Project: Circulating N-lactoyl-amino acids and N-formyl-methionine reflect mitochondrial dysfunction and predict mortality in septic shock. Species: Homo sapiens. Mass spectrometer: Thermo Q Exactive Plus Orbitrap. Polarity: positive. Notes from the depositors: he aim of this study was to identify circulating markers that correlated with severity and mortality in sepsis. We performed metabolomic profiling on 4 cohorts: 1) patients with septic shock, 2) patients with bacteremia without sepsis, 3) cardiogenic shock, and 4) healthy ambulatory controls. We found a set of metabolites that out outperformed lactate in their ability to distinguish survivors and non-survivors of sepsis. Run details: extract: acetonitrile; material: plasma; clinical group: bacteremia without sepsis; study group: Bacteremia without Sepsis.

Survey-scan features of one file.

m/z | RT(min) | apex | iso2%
192.050 | 6.57 | 1.0e5 | -
146.081 | 6.57 | 9.9e4 | -
742.684 | 6.57 | 9.9e4 | -
398.811 | 6.57 | 9.0e4 | -
292.115 | 6.57 | 7.8e4 | -
98.071 | 6.57 | 7.4e4 | -
148.073 | 6.57 | 6.4e4 | -
674.915 | 6.57 | 6.3e4 | -
143.118 | 6.59 | 1.2e6 | -
242.127 | 6.59 | 6.5e5 | -
263.112 | 6.59 | 5.3e5 | -
121.570 | 6.59 | 4.3e5 | -
231.098 | 6.59 | 2.2e5 | -
168.113 | 6.59 | 1.4e5 | -
174.087 | 6.59 | 1.2e5 | -
375.187 | 6.59 | 1.1e5 | -
363.223 | 6.59 | 1.0e5 | -
123.055 | 6.59 | 7.9e4 | -
141.066 | 6.59 | 7.7e4 | -
146.980 | 6.59 | 7.7e4 | -
73.076 | 6.59 | 7.3e4 | -
197.140 | 6.59 | 7.0e4 | -
285.094 | 6.59 | 6.8e4 | -
100.039 | 6.59 | 6.4e4 | -
262.177 | 6.59 | 6.4e4 | -
119.086 | 6.59 | 6.2e4 | -
576.947 | 6.59 | 6.0e4 | -
224.103 | 6.59 | 5.8e4 | -
180.088 | 6.61 | 6.5e5 | -
306.852 | 6.61 | 3.3e5 | -
255.145 | 6.61 | 2.1e5 | -
407.214 | 6.61 | 1.6e5 | -
271.104 | 6.61 | 1.5e5 | -
180.894 | 6.61 | 1.4e5 | -
72.081 | 6.61 | 7.9e4 | -
302.135 | 6.61 | 7.5e4 | -
286.140 | 6.61 | 7.0e4 | -
122.081 | 6.63 | 7.7e5 | -
365.174 | 6.63 | 6.4e5 | -
75.055 | 6.63 | 3.7e5 | -
204.913 | 6.63 | 3.4e5 | -
157.074 | 6.63 | 2.5e5 | -
246.924 | 6.63 | 2.5e5 | -
144.928 | 6.63 | 2.0e5 | -
233.113 | 6.63 | 1.9e5 | -
192.074 | 6.63 | 1.5e5 | -
249.096 | 6.63 | 1.3e5 | -
144.066 | 6.63 | 9.9e4 | -
119.090 | 6.63 | 9.5e4 | -
478.980 | 6.63 | 9.0e4 | -
346.844 | 6.63 | 8.6e4 | -
204.111 | 6.63 | 6.8e4 | -
99.067 | 6.63 | 6.5e4 | -
178.059 | 6.65 | 9.5e5 | -
162.076 | 6.65 | 6.5e5 | -
114.066 | 6.65 | 4.0e5 | -
74.096 | 6.65 | 2.8e5 | -
198.085 | 6.65 | 2.7e5 | -
332.140 | 6.65 | 2.5e5 | -
262.104 | 6.65 | 1.4e5 | -
221.077 | 6.65 | 1.3e5 | -
136.062 | 6.65 | 7.8e4 | -
351.158 | 6.67 | 6.9e5 | -
318.129 | 6.67 | 2.8e5 | -
128.071 | 6.67 | 1.2e5 | -
182.081 | 6.67 | 9.2e4 | -
349.017 | 6.69 | 4.7e5 | -
75.947 | 6.69 | 4.0e5 | -
86.059 | 6.69 | 3.5e5 | -
101.071 | 6.69 | 2.4e5 | -
645.118 | 6.71 | 1.2e6 | -
915.227 | 6.71 | 1.0e6 | -
129.066 | 6.71 | 1.0e6 | -
429.011 | 6.71 | 7.6e5 | -
143.082 | 6.71 | 6.8e5 | -
176.055 | 6.71 | 3.7e5 | -
78.768 | 6.71 | 3.7e5 | -
676.047 | 6.71 | 3.5e5 | -
391.284 | 6.71 | 2.4e5 | -
217.082 | 6.71 | 2.3e5 | -
759.049 | 6.71 | 2.2e5 | -
205.082 | 6.71 | 2.0e5 | -
75.946 | 6.71 | 1.8e5 | -
101.047 | 6.71 | 1.8e5 | -
88.038 | 6.71 | 1.6e5 | -
73.452 | 6.73 | 1.5e6 | -
953.173 | 6.73 | 1.4e6 | -
991.119 | 6.73 | 1.4e6 | -
114.055 | 6.73 | 1.4e6 | -
665.075 | 6.73 | 1.3e6 | -
166.026 | 6.73 | 1.3e6 | -
331.547 | 6.73 | 1.3e6 | -
349.055 | 6.73 | 1.2e6 | -
287.055 | 6.73 | 1.2e6 | -
661.584 | 6.73 | 1.1e6 | -
73.273 | 6.73 | 1.1e6 | -
826.100 | 6.73 | 1.0e6 | -
498.059 | 6.73 | 9.5e5 | -
88.039 | 6.73 | 7.4e5 | -
339.036 | 6.73 | 6.7e5 | -
